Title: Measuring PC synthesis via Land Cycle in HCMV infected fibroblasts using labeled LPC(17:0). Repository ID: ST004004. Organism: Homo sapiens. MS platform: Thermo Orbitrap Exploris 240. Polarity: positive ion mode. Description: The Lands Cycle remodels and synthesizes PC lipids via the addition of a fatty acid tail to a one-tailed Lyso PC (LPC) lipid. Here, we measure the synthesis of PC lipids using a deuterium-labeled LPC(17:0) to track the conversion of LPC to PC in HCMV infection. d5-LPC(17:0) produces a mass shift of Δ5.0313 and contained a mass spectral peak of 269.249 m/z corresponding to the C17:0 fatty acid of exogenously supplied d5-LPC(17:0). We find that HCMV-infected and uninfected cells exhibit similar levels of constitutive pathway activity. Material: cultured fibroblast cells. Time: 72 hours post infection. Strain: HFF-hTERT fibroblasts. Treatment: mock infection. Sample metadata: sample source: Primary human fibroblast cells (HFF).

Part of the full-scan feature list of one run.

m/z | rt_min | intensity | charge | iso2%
900.7414 | 9.99 | 3.3e5 | 1 | 21
614.4945 | 9.99 | 8.0e4 | 1 | -
858.7307 | 9.99 | 7.7e4 | 1 | 38
367.2995 | 9.99 | 6.9e4 | 1 | -
1416.9900 | 10.00 | 1.8e5 | 1 | -
748.5275 | 10.00 | 6.4e4 | 1 | -
1421.9454 | 10.01 | 1.1e5 | 1 | -
722.6664 | 10.02 | 1.3e5 | 1 | -
698.5897 | 10.02 | 9.6e4 | 1 | -
806.7601 | 10.02 | 8.4e4 | 1 | -
727.6227 | 10.03 | 8.2e4 | 1 | -
724.5278 | 10.05 | 1.2e5 | 1 | -
1002.7494 | 10.06 | 6.8e4 | 1 | -
1404.9902 | 10.07 | 9.4e4 | 1 | 37
926.7571 | 10.08 | 1.6e5 | 1 | -
687.6765 | 10.13 | 8.8e4 | 1 | -
994.3294 | 10.14 | 1.1e5 | 1 | 90
1443.0043 | 10.14 | 1.0e5 | 1 | -
369.3515 | 10.14 | 6.0e4 | - | -
810.7547 | 10.15 | 5.4e5 | - | -
766.7076 | 10.15 | 1.7e5 | 1 | -
796.7391 | 10.15 | 1.3e5 | - | -
687.5688 | 10.16 | 7.6e4 | 1 | -
731.6162 | 10.17 | 2.5e5 | 1 | 11
383.3310 | 10.17 | 2.1e5 | 1 | -
736.6454 | 10.17 | 6.2e4 | 1 | -
811.7582 | 10.18 | 3.2e5 | 1 | -
632.5385 | 10.18 | 7.7e4 | 1 | -
604.6025 | 10.18 | 6.3e4 | 1 | -
1128.3153 | 10.19 | 3.7e5 | 1 | 103
1447.9566 | 10.21 | 7.9e4 | - | -
969.8358 | 10.23 | 9.6e4 | 1 | 31
630.6185 | 10.24 | 4.0e5 | 1 | 12
1445.9438 | 10.25 | 1.5e5 | 1 | -
1422.0159 | 10.25 | 7.7e4 | - | -
1448.9628 | 10.25 | 6.0e4 | - | -
1423.9611 | 10.26 | 3.0e5 | 1 | 46
1402.9834 | 10.26 | 8.5e4 | 1 | -
1419.0059 | 10.27 | 4.8e5 | 1 | 47
1467.9266 | 10.27 | 8.5e4 | 1 | 61
762.6606 | 10.29 | 6.7e4 | - | -
1401.9789 | 10.31 | 9.5e4 | - | -
613.5556 | 10.33 | 6.0e5 | 1 | 11
714.6761 | 10.33 | 2.2e5 | 1 | 16
635.5374 | 10.33 | 1.2e5 | 1 | -
702.5432 | 10.34 | 1.2e5 | 1 | -
537.4878 | 10.34 | 7.0e4 | - | -
731.6161 | 10.35 | 4.1e5 | 1 | 9
782.7596 | 10.35 | 3.4e5 | 1 | 16
663.6291 | 10.35 | 3.3e5 | 1 | 14
703.6212 | 10.35 | 3.0e5 | 1 | 13
698.6658 | 10.35 | 2.9e5 | 1 | -
796.7390 | 10.35 | 2.8e5 | 1 | 15
753.6725 | 10.35 | 6.8e4 | - | -
768.7078 | 10.36 | 2.0e5 | 1 | 15
808.7751 | 10.37 | 6.4e4 | - | -
698.5891 | 10.38 | 2.3e5 | 1 | -
614.4941 | 10.38 | 2.1e5 | 1 | -
1445.0211 | 10.38 | 2.0e5 | 1 | -
367.2996 | 10.38 | 1.6e5 | 1 | -
1449.9763 | 10.38 | 1.3e5 | 1 | -
597.4666 | 10.38 | 9.8e4 | - | -
724.6816 | 10.38 | 9.4e4 | 1 | -
598.4699 | 10.38 | 6.6e4 | - | -
1471.9540 | 10.38 | 6.1e4 | - | -
1469.0217 | 10.38 | 6.0e4 | 1 | -
641.5040 | 10.39 | 6.2e4 | 1 | -
748.5280 | 10.41 | 6.4e4 | - | -
1472.9601 | 10.42 | 6.1e4 | - | -
724.5278 | 10.45 | 8.1e4 | 1 | -
1433.0208 | 10.45 | 7.8e4 | 1 | -
501.5007 | 10.46 | 2.3e5 | 1 | -
1068.3498 | 10.46 | 6.3e4 | 1 | 102
750.6974 | 10.46 | 6.1e4 | 1 | -
479.5187 | 10.47 | 3.7e5 | 1 | -
496.5452 | 10.47 | 1.1e5 | 1 | -
1202.3340 | 10.48 | 3.4e5 | 1 | 106
738.6606 | 10.48 | 1.8e5 | 1 | -
580.6392 | 10.48 | 7.4e4 | 1 | -
822.7547 | 10.49 | 1.8e5 | 1 | -
1471.0362 | 10.51 | 9.7e4 | 1 | -
897.7516 | 10.53 | 1.5e5 | 1 | -
812.6550 | 10.54 | 2.5e5 | 1 | 21
795.6292 | 10.54 | 7.5e4 | 1 | -
817.6108 | 10.54 | 7.4e4 | 1 | -
655.5662 | 10.55 | 9.4e4 | - | -
896.7478 | 10.56 | 2.0e5 | - | -
1475.9883 | 10.57 | 6.2e4 | - | -
765.6798 | 10.58 | 1.8e5 | 1 | -
769.6319 | 10.58 | 9.5e4 | - | -
764.6764 | 10.61 | 3.0e5 | - | -
848.7704 | 10.61 | 2.4e5 | 1 | 22
681.5818 | 10.61 | 7.0e4 | 1 | -
1447.0363 | 10.62 | 2.9e5 | - | -
1452.9959 | 10.62 | 1.6e5 | 1 | 23
221.1172 | 10.62 | 7.7e4 | - | -
367.2996 | 10.62 | 6.5e4 | - | -
1473.9756 | 10.63 | 8.9e4 | 1 | -
1430.0105 | 10.64 | 6.0e4 | 1 | 49
1451.9922 | 10.65 | 1.8e5 | - | -
